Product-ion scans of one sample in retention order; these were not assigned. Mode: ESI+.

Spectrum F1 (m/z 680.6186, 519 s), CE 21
88.1120 100
310.3107 4
327.3372 3
593.5972 14
680.6195 10

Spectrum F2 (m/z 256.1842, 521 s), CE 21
88.0757 1
194.0091 5
256.1841 100

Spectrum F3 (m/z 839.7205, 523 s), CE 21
146.9816 4
184.0732 100
264.2684 20
265.2720 13
641.6391 6
654.5518 4
656.5643 5
656.6259 6
659.6534 11
677.6628 4
780.6243 11
821.7054 30
839.7103 63

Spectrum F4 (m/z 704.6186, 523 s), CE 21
102.1280 6
184.0732 100
185.0767 7
439.2049 5
564.7151 7

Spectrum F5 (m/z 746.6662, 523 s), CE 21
102.1277 21
184.0733 100
605.5500 7

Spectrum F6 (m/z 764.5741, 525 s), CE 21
102.1277 100
764.5740 39

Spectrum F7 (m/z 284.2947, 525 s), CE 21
284.0550 1
284.2945 100

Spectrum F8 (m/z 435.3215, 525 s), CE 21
140.0755 23
237.0434 21
302.7774 24
368.6534 22
381.8963 22
435.3261 100

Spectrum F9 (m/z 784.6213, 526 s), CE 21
97.1011 2
102.1276 3
103.9889 2
109.1013 3
121.1012 2
184.0733 48
207.9983 6
311.2581 4
339.2894 7
364.2611 4
367.3246 2
390.2753 10
392.2929 12
393.3362 45
394.3431 3
395.3518 30
396.3549 2
421.3677 12
446.3370 3
479.5826 2
518.3630 2
579.0139 2
579.5250 2
601.5102 3
643.6027 9
784.6270 100

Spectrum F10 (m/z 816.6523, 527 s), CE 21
184.0733 100
185.0769 10

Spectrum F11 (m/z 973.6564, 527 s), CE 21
146.9818 4
654.6150 50
655.6195 5
778.6080 74
779.6121 8
837.6817 100
838.6862 11
973.6568 88

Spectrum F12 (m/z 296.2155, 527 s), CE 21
125.1072 22
207.1855 42
296.2154 100

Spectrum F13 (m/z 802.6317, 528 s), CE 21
184.0733 38
185.0773 4
413.2664 17
661.6125 100
662.6171 5
802.6257 52

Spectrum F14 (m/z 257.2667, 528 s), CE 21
61.0798 1
105.0584 1
113.0044 1
173.0280 1
195.0121 3
196.0050 1
257.2668 100

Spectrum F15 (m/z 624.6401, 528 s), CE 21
88.1120 100
203.0851 22
221.0842 6
239.0950 8
249.0216 4
258.7158 4
262.2526 13
264.2684 15
265.2719 13
281.2949 8
282.2793 10
298.8118 4
299.3053 7
308.7657 5
327.3366 7
369.1236 6
513.2567 8
537.5334 16
565.5652 38
569.3173 5
606.6101 32
624.6426 53

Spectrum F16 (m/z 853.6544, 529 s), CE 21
126.1404 1
138.8840 1
162.9559 9
184.0733 16
185.0766 1
207.2300 1
253.8470 1
333.1758 1
382.1620 1
570.3363 1
670.5881 4
712.6281 7
794.4917 2
794.5824 35
800.1556 1
838.4905 1
853.6562 100

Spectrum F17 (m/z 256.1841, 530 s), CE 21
88.0756 1
194.0093 5
256.1841 100

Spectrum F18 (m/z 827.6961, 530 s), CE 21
184.0733 26
349.3460 3
687.6281 100
688.6306 7

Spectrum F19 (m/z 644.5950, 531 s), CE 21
644.5943 100

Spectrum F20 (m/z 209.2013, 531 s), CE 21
149.0234 5
209.2011 100

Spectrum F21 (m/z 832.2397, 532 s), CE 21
149.0449 7
167.0553 3
184.0733 11
221.0843 12
225.0429 4
239.0948 9
281.0511 11
285.0101 4
295.1029 3
299.0617 19
341.0178 4
344.9769 2
355.0700 55
356.0718 2
359.0288 7
373.0818 2
400.9843 3
415.0360 8
429.0884 8
489.0549 2
503.1081 3
690.6390 3
789.5783 3
832.2400 100

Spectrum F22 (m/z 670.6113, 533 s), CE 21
670.6100 100

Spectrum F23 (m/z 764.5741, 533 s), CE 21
102.1276 100
764.5738 38

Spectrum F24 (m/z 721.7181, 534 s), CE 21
102.1278 3
184.0733 23
185.0770 3
252.2687 5
264.2686 79
282.2790 14
448.1204 3
495.2654 8
549.8495 3
551.3280 32
606.5516 4
607.3907 42
612.6088 9
630.6177 100
631.6200 7
648.5229 3
648.6281 42
663.4524 36
721.7188 12

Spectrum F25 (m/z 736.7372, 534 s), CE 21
88.1120 100
89.1154 14
184.0731 4
264.2685 9
265.2718 6
495.2661 5
551.3290 8
607.3911 11
631.6215 21
649.6299 8
663.4527 13
736.7343 5

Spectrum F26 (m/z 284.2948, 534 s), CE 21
284.0560 1
284.2947 100

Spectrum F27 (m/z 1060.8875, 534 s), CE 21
413.2664 8
670.6104 100
671.6143 6

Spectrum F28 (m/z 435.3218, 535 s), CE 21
52.2862 19
55.6243 25
67.3010 22
147.2643 21
203.0850 100
311.4093 20
435.3255 88

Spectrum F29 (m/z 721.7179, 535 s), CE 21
102.1277 26
124.1435 7
203.0852 41
264.2689 15
292.2367 7
313.8002 8
495.2655 14
496.2709 23
551.3298 17
552.3312 68
561.7803 8
607.3926 18
608.3932 85
609.3992 12
619.8856 8
625.5174 9
631.6315 9
632.6261 22
650.6354 17
664.4565 100
665.4592 11

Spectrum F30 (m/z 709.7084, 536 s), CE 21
317.3597 73
325.1855 81
369.8810 66
390.2161 64
513.8439 68
636.6279 100

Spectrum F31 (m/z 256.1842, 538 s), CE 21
88.0757 1
194.0094 6
256.1841 100

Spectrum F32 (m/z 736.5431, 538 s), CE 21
88.1120 44
88.8921 2
89.1155 2
155.9627 2
184.0733 3
184.7954 1
254.9629 1
262.2527 5
374.2778 2
380.6849 1
429.4710 2
495.2643 4
551.3268 11
607.3915 13
630.6176 6
631.6205 6
648.6293 3
649.6313 3
663.4543 15
736.5420 100

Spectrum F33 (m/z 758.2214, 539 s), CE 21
149.0450 8
167.0559 4
184.0733 97
221.0842 8
225.0430 7
239.0953 6
281.0499 13
285.0103 4
299.0618 26
341.0186 8
355.0698 14
359.0288 12
415.0367 13
429.0887 12
475.0041 4
503.1068 10
509.6725 3
590.2005 3
659.0463 3
758.2223 100

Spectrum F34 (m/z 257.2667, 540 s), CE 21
67.0691 1
81.9657 1
148.0389 1
195.0129 2
196.0051 2
202.0656 2
203.0860 4
257.2669 100

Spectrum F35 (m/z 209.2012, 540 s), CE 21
149.0232 5
167.0339 1
209.2010 100

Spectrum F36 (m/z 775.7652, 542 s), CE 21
86.9827 5
102.1276 44
184.0732 100
185.0769 7
194.0692 4
210.1127 4
227.7366 4
262.2531 11
264.2688 7
461.3000 5
656.6332 28
674.6454 16

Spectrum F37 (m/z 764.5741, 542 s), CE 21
102.1277 100
764.5743 34

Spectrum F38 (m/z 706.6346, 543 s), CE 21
102.1278 10
123.8789 9
136.0282 8
141.1208 9
184.0733 100
646.7262 9

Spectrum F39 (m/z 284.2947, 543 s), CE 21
284.0561 1
284.2946 100

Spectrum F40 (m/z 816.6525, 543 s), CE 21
184.0733 100
185.0770 11

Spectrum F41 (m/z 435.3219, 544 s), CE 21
67.9680 20
148.0472 21
217.1468 19
435.3240 100

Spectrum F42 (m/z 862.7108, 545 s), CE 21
200.2009 2
862.7104 100

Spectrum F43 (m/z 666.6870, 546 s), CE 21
74.0965 4
102.1277 100
159.1315 3
203.7620 3
281.2968 4
299.3052 4
309.3259 5
327.3368 7
339.2887 20
341.3047 10
352.3527 3
365.3051 8
367.3208 20
496.2672 3
497.2700 5
498.2754 5
551.5074 5
553.3326 5
554.3359 7
565.5649 20
593.5949 4
610.3990 5
631.5645 33
649.5787 4
666.6879 22

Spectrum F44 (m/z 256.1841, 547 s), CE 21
88.0757 1
194.0092 6
256.1840 100

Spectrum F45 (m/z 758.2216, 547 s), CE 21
149.0448 7
184.0733 80
221.0846 8
225.0431 7
239.0949 8
281.0513 16
299.0619 35
341.0187 8
355.0703 12
359.0285 14
401.4096 3
415.0363 10
429.0882 15
503.1093 14
537.5436 3
543.7529 3
576.8516 3
758.2214 100

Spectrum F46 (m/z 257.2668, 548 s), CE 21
61.0862 1
153.0981 1
195.0123 2
196.0058 2
201.0711 1
257.2668 100

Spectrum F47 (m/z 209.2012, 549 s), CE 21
149.0233 5
167.0337 1
209.2010 100

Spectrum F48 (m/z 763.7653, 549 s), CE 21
102.1277 100

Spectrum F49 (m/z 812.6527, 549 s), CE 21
92.9197 4
120.9663 4
154.0202 3
184.0389 3
184.0732 100
207.9978 51
209.2024 3
288.6999 3
328.1974 3
339.2894 19
390.2763 6
392.2923 5
421.3677 12
423.3830 29
451.1606 4
474.3697 6
605.5499 13
627.5331 9
671.6343 6
812.6451 90

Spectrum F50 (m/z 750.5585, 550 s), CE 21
88.1120 100
750.5582 54

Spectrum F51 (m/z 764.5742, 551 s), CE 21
102.1276 100
764.5740 39

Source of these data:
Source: Homo sapiens; human cytomegalovirus
Mass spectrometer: Thermo Orbitrap Exploris 240
This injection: time: 72 hours post infection; method: positive mode, reversed phase C18; dose: 100 ug/mL; material: cultured primary fibroblast cells; strain: primary human foreskin fibroblasts (HFF); treatment: HCMV infection with phosphonoacetic acid
Project: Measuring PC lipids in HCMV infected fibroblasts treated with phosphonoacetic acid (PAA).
